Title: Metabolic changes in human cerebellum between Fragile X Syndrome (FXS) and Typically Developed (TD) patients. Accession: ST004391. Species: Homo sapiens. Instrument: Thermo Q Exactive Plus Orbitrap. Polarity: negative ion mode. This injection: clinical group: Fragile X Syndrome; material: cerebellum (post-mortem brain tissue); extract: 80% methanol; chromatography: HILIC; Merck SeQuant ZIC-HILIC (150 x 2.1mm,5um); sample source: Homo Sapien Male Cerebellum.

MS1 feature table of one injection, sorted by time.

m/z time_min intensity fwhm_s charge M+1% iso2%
244.130 5.31 7.4e4 69 - - -
230.012 5.31 5.2e4 8 - - -
186.022 5.31 3.3e4 10 - - -
100.932 5.33 9.7e4 13 - - -
103.014 5.33 7.4e4 13 - - -
204.017 5.33 5.8e4 13 - - -
132.899 5.33 3.6e4 74 - - -
317.102 5.33 3.4e4 10 - - -
113.023 5.33 2.5e4 10 - - -
172.142 5.33 2.3e4 26 - - -
303.029 5.33 2.2e4 23 - - -
136.051 5.35 1.8e5 16 - - -
131.035 5.35 1.6e5 4 - - -
82.040 5.35 1.4e5 7 - - -
75.007 5.35 1.3e5 64 - - -
138.066 5.35 9.9e4 6 - - -
107.024 5.35 9.6e4 16 - - -
95.024 5.35 8.1e4 7 - - -
115.920 5.35 7.7e4 50 - - -
177.077 5.35 7.0e4 10 - - -
108.019 5.35 6.9e4 6 - - -
166.061 5.35 5.0e4 4 - - -
215.064 5.35 3.8e4 13 - - -
228.089 5.35 3.6e4 4 - - -
115.050 5.35 3.2e4 9 - - -
355.188 5.35 2.8e4 29 1 12 -
214.898 5.35 2.6e4 18 - - -
396.146 5.35 2.5e4 42 - - -
169.086 5.35 2.4e4 22 - - -
107.037 5.35 2.3e4 7 - - -
230.104 5.35 2.3e4 4 - - -
132.922 5.35 2.2e4 10 - - -
139.006 5.35 2.2e4 16 - - -
168.102 5.35 2.1e4 18 - - -
99.008 5.35 2.0e4 15 - - -
248.008 5.38 4.2e4 12 - - -
116.923 5.38 2.7e4 12 - - -
204.913 5.38 2.5e4 22 - - -
133.065 5.38 2.2e4 36 - - -
172.105 5.38 1.9e4 13 - - -
116.929 5.40 7.4e4 4 - - -
162.913 5.40 3.6e4 28 - - -
159.918 5.40 2.3e4 18 - - -
90.932 5.43 1.6e5 36 - - -
288.930 5.43 2.4e4 60 - - -
82.953 5.43 2.2e4 15 - - -
146.071 5.45 4.9e4 7 - - -
169.122 5.45 3.0e4 135 - - -
243.899 5.45 2.3e4 12 - - -
116.933 5.45 2.1e4 7 - - -
94.029 5.48 3.0e4 34 - - -
255.100 5.48 2.5e4 10 - - -
224.094 5.48 2.3e4 3 - - -
131.035 5.53 1.9e5 10 - - -
171.067 5.53 1.8e5 15 - - -
157.051 5.53 1.8e5 15 - - -
120.056 5.53 1.7e5 16 - - -
122.035 5.53 1.5e5 6 - - -
163.062 5.53 1.5e5 10 - - -
121.051 5.53 1.4e5 10 - - -
130.040 5.53 1.4e5 12 - - -
133.051 5.53 1.3e5 10 - - -
159.067 5.53 1.3e5 16 - - -
105.045 5.53 1.1e5 16 - - -
147.067 5.53 1.1e5 16 - - -
124.050 5.53 1.1e5 9 - - -
118.040 5.53 1.1e5 15 - - -
175.062 5.53 9.3e4 10 - - -
189.077 5.53 9.2e4 6 - - -
198.078 5.53 7.6e4 12 - - -
202.073 5.53 6.9e4 4 - - -
149.046 5.53 6.7e4 9 - - -
210.078 5.53 6.5e4 10 - - -
111.055 5.53 6.4e4 7 - - -
113.034 5.53 4.2e4 10 - - -
123.019 5.53 4.0e4 12 - - -
191.093 5.53 3.8e4 6 - - -
119.024 5.53 3.6e4 9 - - -
230.104 5.53 3.3e4 4 - - -
119.060 5.53 3.1e4 9 - - -
151.050 5.53 3.0e4 7 - - -
241.084 5.53 3.0e4 6 - - -
113.023 5.53 2.9e4 6 - - -
226.073 5.53 2.6e4 4 - - -
116.923 5.53 2.3e4 6 - - -
264.100 5.53 2.2e4 4 - - -
223.073 5.53 2.0e4 6 - - -
237.088 5.55 7.3e4 24 - - -
97.028 5.55 3.2e4 17 - - -
116.034 5.55 3.1e4 16 - - -
115.050 5.55 2.6e4 7 - - -
183.138 5.55 2.0e4 13 - - -
116.071 5.55 2.0e4 6 - - -
184.097 5.57 3.8e4 13 - - -
96.976 5.57 2.5e4 18 - - -
219.991 5.57 2.5e4 10 - - -
317.008 5.62 1.3e5 14 1 22 -
130.040 5.62 5.5e4 6 - - -
289.056 5.65 9.8e4 15 - - -
478.162 5.65 3.4e4 13 - - -
116.932 5.65 3.0e4 6 - - -
305.030 5.65 2.7e4 18 - - -
143.034 5.65 2.6e4 15 - - -
352.051 5.65 2.3e4 15 - - -
122.032 5.65 2.2e4 28 - - -
329.048 5.65 3.4e4 19 - - -
535.155 5.67 2.8e4 11 - - -
173.117 5.67 2.7e4 32 - - -
366.999 5.67 2.3e4 16 - - -
330.069 5.68 8.6e4 13 1 10 -
268.071 5.68 3.0e4 13 - - -
101.060 5.70 1.3e5 25 - - -
120.065 5.70 8.6e4 39 - - -
150.016 5.70 8.0e4 13 - - -
119.034 5.70 6.8e4 13 - - -
396.116 5.70 3.5e4 9 1 17 -
351.056 5.70 3.2e4 13 - - -
176.056 5.70 3.0e4 7 - - -
116.923 5.70 2.9e4 15 - - -
418.098 5.70 2.8e4 10 1 33 -
385.009 5.70 2.8e4 12 1 37 -
110.975 5.70 2.6e4 12 - - -
82.953 5.70 2.3e4 17 - - -
245.945 5.70 2.2e4 6 - - -
200.173 5.70 1.9e4 10 - - -
213.012 5.72 7.3e4 15 - - -
228.960 5.72 4.8e4 13 1 26 -
190.009 5.72 2.3e4 16 - - -
230.012 5.72 2.3e4 14 - - -
127.039 5.72 2.1e4 10 - - -
204.017 5.72 1.9e4 13 - - -
151.039 5.72 1.9e4 13 - - -
225.966 5.72 3.0e4 15 - - -
406.991 5.72 2.9e4 12 - - -
267.953 5.74 3.1e4 11 - - -
108.055 5.74 2.7e4 15 - - -
237.092 5.74 2.4e4 4 - - -
126.055 5.74 2.0e4 6 - - -
131.035 5.77 1.8e5 7 - - -
148.051 5.77 1.6e5 25 - - -
157.051 5.77 1.5e5 19 - - -
91.029 5.77 1.4e5 12 - - -
186.078 5.77 1.4e5 25 - - -
134.035 5.77 1.3e5 23 - - -
130.040 5.77 1.1e5 22 - - -
118.040 5.77 1.1e5 23 - - -
146.071 5.77 6.2e4 19 - - -
202.073 5.77 5.9e4 19 - - -
225.089 5.77 5.8e4 3 - - -
172.062 5.77 5.5e4 18 - - -
110.035 5.77 5.5e4 23 - - -
149.046 5.77 5.2e4 10 - - -
187.062 5.77 5.2e4 23 - - -
213.089 5.77 5.1e4 15 - - -
116.024 5.77 4.0e4 18 - - -
212.094 5.77 3.9e4 10 - - -
201.077 5.77 3.9e4 18 - - -
119.024 5.77 3.7e4 13 - - -
200.093 5.77 3.6e4 18 - - -
243.100 5.77 3.2e4 3 - - -
211.073 5.77 3.0e4 10 - - -
191.093 5.77 2.7e4 18 - - -
199.097 5.77 2.7e4 53 - - -
160.062 5.77 2.6e4 12 - - -
156.056 5.77 2.6e4 9 - - -
223.074 5.77 2.5e4 3 - - -
196.062 5.77 2.5e4 6 - - -
224.094 5.77 2.3e4 6 - - -
240.089 5.77 2.1e4 3 - - -
161.893 5.79 6.6e4 214 - - -
76.969 5.79 6.5e4 80 - - -
165.077 5.79 3.3e4 9 - - -
245.078 5.79 2.8e4 15 - - -
137.891 5.79 2.3e4 64 - - -
99.007 5.79 2.3e4 20 - - -
230.114 5.80 2.9e4 26 - - -
133.991 5.82 1.9e5 23 - - -
100.932 5.82 8.7e4 18 - - -
219.991 5.82 2.5e4 12 - - -
170.081 5.82 2.4e4 13 - - -
265.964 5.82 2.3e4 9 - - -
203.979 5.82 2.2e4 6 - - -
234.838 5.84 6.1e4 164 - - -
233.021 5.84 4.0e4 9 - - -
247.969 5.84 3.4e4 7 - - -
164.082 5.84 2.9e4 22 - - -
179.906 5.84 2.0e4 6 - - -
172.141 5.84 2.0e4 9 - - -
131.035 5.87 9.6e4 4 - - -
82.028 5.87 9.0e4 19 - - -
138.066 5.87 5.2e4 23 - - -
225.064 5.87 5.1e4 12 - - -
152.046 5.87 3.3e4 16 - - -
221.974 5.87 2.5e4 10 - - -
277.013 5.87 2.3e4 13 - - -
160.948 5.89 3.1e4 158 - - -
112.050 5.89 1.9e4 9 - - -
236.005 5.91 3.0e4 12 - - -
250.037 5.91 2.3e4 32 - - -
136.918 5.91 2.3e4 28 - - -
